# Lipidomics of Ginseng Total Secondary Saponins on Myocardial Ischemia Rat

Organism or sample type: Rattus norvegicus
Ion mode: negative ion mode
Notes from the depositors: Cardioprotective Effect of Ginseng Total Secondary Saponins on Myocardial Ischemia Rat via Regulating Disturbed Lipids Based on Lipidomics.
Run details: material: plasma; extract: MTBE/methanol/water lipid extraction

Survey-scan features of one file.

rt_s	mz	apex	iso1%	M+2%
198	723.503	1.6e4	34	-
204	836.588	2.3e4	44	15
342	453.287	7.4e3	-	-
420	512.300	1.4e4	23	-
426	586.316	7.1e3	44	-
432	562.316	1.2e4	27	-
438	538.316	4.7e4	29	-
439	538.308	9.7e3	28	-
440	619.290	1.2e4	33	-
451	526.316	1.8e4	32	-
456	680.319	7.1e3	32	-
457	612.331	1.9e5	33	5
458	581.321	1.1e4	35	-
458	1155.667	1.0e4	67	-
459	632.318	3.0e4	33	-
459	578.302	7.8e3	29	-
460	564.331	6.6e5	27	3
460	1083.666	5.3e4	60	23
460	504.310	2.3e4	20	-
461	1107.665	1.2e5	57	21
461	1131.665	5.6e4	66	27
461	528.310	2.1e4	25	-
462	588.330	1.2e6	30	4
463	656.318	2.5e4	27	-
463	605.321	1.2e4	33	-
464	500.279	8.4e3	-	-
464	1019.613	7.5e3	66	-
465	1059.666	2.4e4	55	23
465	826.559	1.8e4	43	26
465	853.578	1.6e4	-	-
467	713.474	3.2e4	40	29
467	740.493	3.1e4	37	-
467	540.321	1.5e4	-	-
467	995.614	6.9e3	69	-
471	814.562	1.2e4	53	-
474	614.347	1.3e4	38	-
478	609.322	1.6e4	19	-
479	820.517	1.5e4	46	-
479	1025.636	7.3e3	-	-
482	540.340	1.3e4	-	-
482	540.356	8.9e3	21	-
484	1035.662	6.4e5	52	17
484	480.310	5.5e4	24	-
484	541.324	9.1e3	-	-
485	723.503	3.9e4	37	8
485	517.831	2.0e4	47	-
486	540.330	1.8e6	23	2
486	1103.652	3.8e4	50	19
486	1035.629	2.3e4	64	31
486	530.302	1.2e4	-	-
486	1052.654	1.2e4	61	-
486	837.591	9.3e3	-	-
486	1085.680	9.1e3	61	-
487	557.321	2.5e4	30	-
488	608.318	5.5e4	-	-
489	947.612	2.0e4	52	15
490	1061.680	4.1e4	55	17
490	590.346	1.9e4	36	-
490	715.471	1.1e4	-	-
491	853.578	1.5e4	-	-
491	614.346	1.0e4	24	-
499	556.318	9.3e3	-	-
501	1087.699	7.0e4	58	21
501	634.334	5.2e4	32	-
502	566.346	1.1e6	27	3
502	713.474	3.2e4	45	-
502	583.337	2.5e4	27	-
503	826.559	1.5e4	47	10
503	854.582	7.1e3	-	-
505	506.326	1.6e4	-	-
505	741.497	1.3e4	-	-
505	1047.703	1.1e4	56	-
506	526.352	3.4e4	32	-
508	524.337	1.4e4	18	12
509	616.363	2.0e4	34	-
509	478.295	7.4e3	-	-
517	554.347	1.8e5	26	3
517	622.334	1.1e4	30	-
518	592.363	4.9e4	32	4
522	552.368	4.1e4	33	4
524	599.321	2.0e4	23	-
531	740.493	3.7e4	-	-
531	580.363	1.2e4	26	-
533	853.578	1.5e4	-	-
534	713.474	3.9e4	-	-
534	826.559	1.7e4	48	33
538	698.320	8.1e3	-	-
538	704.337	6.9e3	42	-
542	714.478	1.7e4	-	-
543	585.352	3.6e4	28	-
543	568.339	2.6e4	-	-
543	637.353	2.4e4	17	-
544	558.334	2.0e4	-	-
545	723.503	4.6e4	40	12
546	508.341	8.2e4	27	-
546	1091.689	2.9e4	58	26
546	1159.716	2.9e4	49	-
546	568.310	8.5e3	37	-
547	569.353	1.6e4	37	-
547	568.390	1.5e4	28	-
